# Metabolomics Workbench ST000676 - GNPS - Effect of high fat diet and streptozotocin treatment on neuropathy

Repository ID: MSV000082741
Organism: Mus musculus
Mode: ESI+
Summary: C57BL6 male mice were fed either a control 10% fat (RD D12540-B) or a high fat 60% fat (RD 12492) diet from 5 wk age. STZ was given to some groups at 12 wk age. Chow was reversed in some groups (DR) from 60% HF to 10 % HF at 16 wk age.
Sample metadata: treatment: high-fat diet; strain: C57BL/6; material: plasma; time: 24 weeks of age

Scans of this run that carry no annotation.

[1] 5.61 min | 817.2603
730.5376 999
817.2662 791
800.5220 322
219.1736 305
184.0724 288
806.5558 219
782.5225 188
179.1060 184
805.5779 179
804.5492 121
688.3881 120
632.3246 101
185.0751 87
799.5958 84

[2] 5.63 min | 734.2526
616.1790 999
674.2322 194
734.2447 132
184.0734 54

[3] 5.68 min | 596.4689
596.4741 999
578.4524 160
369.3526 107
495.2675 60
228.1254 45
551.3451 38
439.2100 30
534.4235 27
551.3202 23
383.1402 15
147.1149 13
175.1446 10
561.3815 9
80.0474 7

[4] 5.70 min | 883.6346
883.6385 999
782.5671 172
100.1112 38
781.5803 29
825.5842 17
781.5371 17
184.0730 14
825.6155 10
823.5979 10
664.3270 10
447.1615 9
446.1538 9
665.3148 8
781.4241 8

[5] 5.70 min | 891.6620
614.5260 999
804.5609 345
874.5560 250
613.5197 199

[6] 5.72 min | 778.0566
719.4617 999
595.4730 671
573.4914 140
184.0726 74
146.9808 59
776.0557 49

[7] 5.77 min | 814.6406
756.5557 999
184.0721 117

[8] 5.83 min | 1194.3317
1194.3286 999
802.5384 361
778.5364 285
852.5527 198
780.5529 185
828.5490 141
830.5770 136
779.5423 130
726.5612 112
725.5464 109
803.5364 94
806.5745 88
829.5573 63
853.5503 60

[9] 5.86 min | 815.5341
806.5739 999
807.5760 894
757.5587 727
184.0725 266
756.5504 65
808.5750 54

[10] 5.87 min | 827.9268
769.4793 999
645.4869 840
809.5881 810
184.0722 364
807.5766 188
806.5752 156
623.5069 69
808.5871 42

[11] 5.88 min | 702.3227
184.0722 999
282.2841 449
685.4348 224
684.5353 168
308.3270 150
371.0952 124
308.3035 113
429.0792 89
185.0769 44

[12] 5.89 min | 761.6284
703.5779 999
184.0720 227

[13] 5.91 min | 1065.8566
703.5740 999
725.5571 583
1065.8452 415
184.0703 92
806.5569 82
542.5099 81
704.5840 79
783.5676 69
805.5662 56
704.6045 47

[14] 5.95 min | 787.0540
184.0720 999
783.5776 464
787.0615 424
769.5670 393
768.5524 348
744.5546 348
745.5568 323
766.5404 319
782.5657 317
185.0743 314
767.5470 291
186.0768 281
756.5667 150
757.5476 108

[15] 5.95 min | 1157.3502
1157.3397 999
725.5619 444
726.5596 333
804.5562 286
703.5778 218
782.5723 155
806.5713 139
805.5518 133
704.5818 132
756.5547 109
828.5570 98
778.5506 92
780.5446 80
779.5335 70

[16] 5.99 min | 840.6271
782.5735 999
840.6154 355
184.0732 103

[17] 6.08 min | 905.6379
628.5410 999
888.5711 235
627.5367 197

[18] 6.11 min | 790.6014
369.3523 999
732.5624 705
404.3897 448
184.0727 265
649.5132 203
756.5602 62
757.5671 51

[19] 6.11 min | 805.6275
805.6243 999
184.0725 580
804.0056 37

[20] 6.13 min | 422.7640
367.1948 999
422.7640 474
295.1956 46
163.0162 43

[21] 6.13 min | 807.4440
184.0720 999
185.0742 321
805.0023 231
124.9992 109
184.8568 63
86.0969 48

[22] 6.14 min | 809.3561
184.0727 999
185.0758 445
186.0773 279
806.9983 82
124.9990 44

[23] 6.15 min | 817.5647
806.5731 999
184.0727 195
769.4808 183
807.5755 175
645.4885 148
808.5823 42

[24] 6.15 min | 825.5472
825.5469 999
478.3315 107
550.3287 100
697.4261 40
806.5790 39
623.5093 37
807.5717 15
785.4515 14
551.3406 14
697.9305 12
184.0725 12
661.4295 11
712.2835 10
808.5953 9

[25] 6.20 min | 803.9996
783.5709 999
745.4783 959
621.4856 856
782.5724 724
184.0727 495
784.5800 361
758.5718 250
599.5060 65
185.0768 53

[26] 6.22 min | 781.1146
758.5744 999
184.0725 789
759.5802 638
760.5779 609
761.5829 542
597.4869 448
721.4805 429
598.4873 255
722.4751 174
762.5764 165
575.5092 157
621.4901 113
185.0739 108
722.5028 102

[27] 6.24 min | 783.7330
184.0715 999
185.0739 402
781.0785 225
124.9988 103
184.9601 66
497.3438 51
184.8562 48
86.0965 45

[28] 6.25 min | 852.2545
852.2574 999
783.5749 621
355.0623 146
357.0629 125
371.0907 113
356.0657 102
343.0122 100
505.0833 90
355.0810 71
184.0672 66
357.0779 64
373.0958 63
372.1121 48
281.0439 44

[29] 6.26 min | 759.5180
184.0725 999
185.0748 397
757.1568 226
124.9996 106
184.8572 62
184.9613 62
497.3450 58
86.0972 47
496.3420 41

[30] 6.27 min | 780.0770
759.5773 999
758.5692 676
760.5781 473
184.0726 463
721.4805 339
597.4871 257
185.0766 59
575.5069 56

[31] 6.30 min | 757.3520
184.0732 999
185.0762 121
616.5423 92

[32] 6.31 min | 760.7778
184.0725 999
185.0752 581
186.0770 361
758.1555 146
124.9993 76

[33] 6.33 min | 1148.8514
780.5533 999
758.5731 941
781.5562 488
1148.8502 458
759.5818 349
782.5632 87
721.4850 86
184.0730 63
722.4827 43

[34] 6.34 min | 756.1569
184.0718 999

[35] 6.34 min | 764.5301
623.5043 999
579.5356 849
764.5311 807

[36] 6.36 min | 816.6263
758.5718 999
808.5858 344
184.0718 158

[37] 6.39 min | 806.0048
785.5917 999
184.0723 870
784.5867 820
786.5909 328
747.4939 310
623.5015 230
601.5231 42

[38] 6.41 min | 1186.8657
806.5715 999
784.5881 730
1186.8589 639
807.5801 386
808.5832 318
780.5548 256
785.5882 231
758.5692 197
804.5617 189
830.5688 188
782.5665 161
781.5527 125
805.5509 96
184.0730 92

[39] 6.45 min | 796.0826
184.0729 999
784.5874 582
785.5919 546
796.0776 106
747.4944 82
623.5015 64
748.5007 63
624.5058 47

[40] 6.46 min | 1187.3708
806.5681 999
784.5865 762
1187.3671 252
807.5749 99
785.5948 89
184.0724 58
747.4913 53

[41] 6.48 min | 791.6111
650.5256 999
184.0731 910
185.0759 124
649.5197 86
784.5964 43
782.5767 41

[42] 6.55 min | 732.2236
184.0732 999
185.0763 107

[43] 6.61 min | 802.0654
802.0681 999
784.5917 782
184.0725 769
744.6003 543
743.5762 280
772.5967 263
785.5880 256
768.5947 253
797.5901 232
624.5109 210
782.5762 210
796.5889 208
219.1768 187
774.5978 179

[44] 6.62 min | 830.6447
772.5891 999
184.0722 107
771.4949 69
647.5049 52

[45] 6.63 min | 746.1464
184.0722 999
185.0746 143
735.5809 56

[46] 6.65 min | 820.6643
762.5933 999
184.0723 475
761.5893 137
185.0755 78
782.5731 60
761.5176 49

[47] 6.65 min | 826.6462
768.5932 999
184.0724 141

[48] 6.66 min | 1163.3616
1163.3566 999
782.5669 677
783.5746 458
760.5857 199
784.5750 187
806.5726 110
723.4976 59
761.5948 56
724.4944 51
772.5907 34

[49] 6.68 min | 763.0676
184.0731 999
185.0761 369
186.0776 175
124.9994 49

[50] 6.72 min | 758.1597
184.0726 999
185.0760 47

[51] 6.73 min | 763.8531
184.0730 999
185.0757 496
186.0774 381
761.1677 67
187.0806 57

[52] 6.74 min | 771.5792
184.0727 999
760.5878 632
185.0762 134
723.4962 94
599.4998 51
761.5953 42

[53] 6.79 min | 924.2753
924.2708 999
371.1022 192
355.0710 184
429.0901 144
445.1210 117
889.2380 106
341.0207 54
836.6133 43
281.0510 40
837.6238 31
519.1397 26
834.5972 24
503.1073 22
266.9971 16

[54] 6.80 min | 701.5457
338.2779 999
337.2744 716
560.5118 439
364.2589 403
365.2674 397
461.2924 108
184.0751 79
683.5165 78
266.2824 61
280.2685 56
460.2739 48

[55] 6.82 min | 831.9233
649.5166 999
773.5168 918
811.6089 844
810.6052 719
184.0729 277
812.6049 94
627.5400 62
786.5942 56
812.6368 56

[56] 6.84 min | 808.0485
787.6072 999
786.6027 705
788.6113 460
184.0723 386
749.5085 54
185.0752 44

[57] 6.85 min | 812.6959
184.0724 999
185.0751 559
186.0769 303
810.0208 171
124.9992 70

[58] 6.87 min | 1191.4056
786.6008 999
810.6024 543
787.6068 112
184.0719 87
809.5912 67
808.5840 52

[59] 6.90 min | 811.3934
184.0721 999
185.0748 349
809.0211 146
124.9992 81

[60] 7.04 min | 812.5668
184.0725 999
810.0305 378
524.3743 117
124.9995 96
185.0666 92
184.8567 80
184.9638 59
185.1685 58
528.3477 48
86.0969 45

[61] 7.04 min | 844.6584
786.6042 999
184.0721 148
812.6162 42

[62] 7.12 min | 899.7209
812.6190 999
899.7141 131
184.0731 63

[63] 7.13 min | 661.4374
661.4404 999
605.3771 230
549.3139 150
493.2500 56
437.1807 16
437.2022 12

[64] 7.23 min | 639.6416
639.6395 999
88.1115 270
534.5310 187
622.3109 108
552.5376 103
264.2657 56
622.4261 36
284.2643 29
622.3442 22
312.2921 14

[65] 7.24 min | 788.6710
184.0718 999
786.1072 279
524.3718 93
124.9991 92
184.8564 64
184.9610 59
185.1674 49
185.0659 47
605.5503 40
86.0966 40

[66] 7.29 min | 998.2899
998.2944 999
371.1011 169
355.0714 140
963.2623 115
429.0914 105
445.1203 95
720.5529 76
579.5366 75
503.1067 53
341.0155 42
519.1448 36
281.0525 35
267.0067 19
297.0851 17

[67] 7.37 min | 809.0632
749.5637 999
625.5769 670
184.0725 419
580.5417 222
748.5581 191
624.5607 172
721.5641 152
750.5685 114
751.5341 97
749.5025 79
780.5514 77
806.5692 73
748.5870 72
784.5662 54

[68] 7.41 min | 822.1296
184.0723 999
807.6321 850
822.1208 789
810.5975 575
762.5800 556
681.5784 338
638.5903 291
788.6292 273
763.5997 273
807.5692 129
811.6038 125
653.5448 109
783.5706 99
808.6371 97

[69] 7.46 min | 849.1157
836.6164 999
849.1191 880
837.6252 815
184.0738 319
790.6282 247
777.5402 217
801.5444 144
653.5414 87
677.5355 74
838.6281 73
677.5651 71
802.5436 60
678.5494 59
839.6402 51

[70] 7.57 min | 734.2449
616.1799 999
593.5530 425
674.2323 217
734.2426 166
369.3535 63
184.0731 57

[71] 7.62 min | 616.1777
616.1794 999
557.1649 100
498.1494 12
614.2229 7

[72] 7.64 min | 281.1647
151.0278 999
150.0254 797
149.0230 507
281.1663 205
207.0911 189
206.0896 78
205.0862 47

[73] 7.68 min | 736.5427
369.3520 999
719.5566 776
701.5543 444
74.0977 281
618.1779 177
333.2187 148
351.2172 143
333.1918 111
616.1757 101
701.6118 81
315.1965 72
215.1803 60
369.3228 59
734.2061 55

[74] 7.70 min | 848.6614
848.6605 999
790.6351 892
184.0721 154

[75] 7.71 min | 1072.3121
1072.3065 999
371.1052 119
355.0686 106
445.1230 102
1037.2776 94
429.0867 71
503.1155 36
281.0504 31
1037.3142 23
1037.2023 16
221.0885 14
341.0106 14
341.0280 13
297.0767 13

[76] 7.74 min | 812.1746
809.6510 999
810.6568 931
184.0724 760
787.6702 708
788.6708 611
753.5454 521
812.1699 454
629.5515 300
752.5826 262
750.5801 238
628.5906 225
751.5840 211
776.5919 154
777.5977 147

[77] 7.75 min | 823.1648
809.6439 999
810.6548 666
823.1597 396
750.5758 136
776.5932 121
751.5842 114
777.5991 100
627.5903 62
626.5918 60
184.0721 51
653.5961 44

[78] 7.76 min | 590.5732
590.5707 999
195.1210 220
89.0607 29
133.0854 28
177.1093 24
573.4243 22
377.3118 22
391.3312 18
291.2265 15
391.3516 14
429.3596 12
250.2606 10
573.3871 10

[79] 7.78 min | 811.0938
751.5806 999
627.5885 579
184.0715 276
752.5804 123
626.5808 109
750.5803 83

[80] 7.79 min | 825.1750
184.0726 999
813.6907 75
810.6583 55
185.0762 49
766.5595 48
814.6896 41

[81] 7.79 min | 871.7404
813.6877 999
871.7394 294
184.0726 133

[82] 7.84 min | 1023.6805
1023.6870 999
199.1319 407
835.6733 172
1006.6443 76
1006.6779 49
745.5667 40
219.1745 23
632.5279 20
633.5413 17
744.5569 16

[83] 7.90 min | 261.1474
98.9752 999
99.9784 972
158.9924 442
159.9949 348
160.0115 253
159.0316 252
142.0883 238
140.0145 178
71.0847 169
54.9859 148
141.0091 119

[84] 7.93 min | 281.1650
151.0275 999
150.0255 871
149.0226 559
281.1641 263
207.0907 180
206.0866 61
205.0881 43
122.0336 43
121.0269 41

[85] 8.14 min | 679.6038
59.0623 999
379.2799 186
602.5403 185
369.3567 161
581.5618 134
619.1685 122
581.5355 121
602.5852 104
619.1961 103
618.1995 99
370.3537 98
620.6064 98
574.4899 96
662.5819 86

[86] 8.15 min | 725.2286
725.2365 999
643.5153 522
335.1245 473
357.2115 379
643.5447 260
413.2611 236
643.5708 187
59.0630 146
643.2983 54
643.5991 54
59.0689 41

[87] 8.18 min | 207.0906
165.9600 999
151.0325 448
124.9360 272
150.0264 198
133.0649 140
65.9244 132
73.0694 104
148.0449 99
148.0784 49

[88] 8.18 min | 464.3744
464.3792 999
74.0973 641
343.0153 74
447.3246 60
447.1306 48
429.0910 47
429.3671 47
417.3281 46
149.0213 38
341.0251 32
186.1621 31
431.0797 30

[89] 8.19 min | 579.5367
301.1411 999
579.5358 271

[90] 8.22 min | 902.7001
902.6929 999
815.6987 443
844.6811 153
184.0718 77
843.5932 26
820.6668 26

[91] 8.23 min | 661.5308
661.5297 999
59.0619 109
301.1417 102
369.3578 33
383.1441 14
644.5447 12
284.2592 12
293.1718 10
383.3051 9
659.4340 9
283.2617 8
369.3401 7
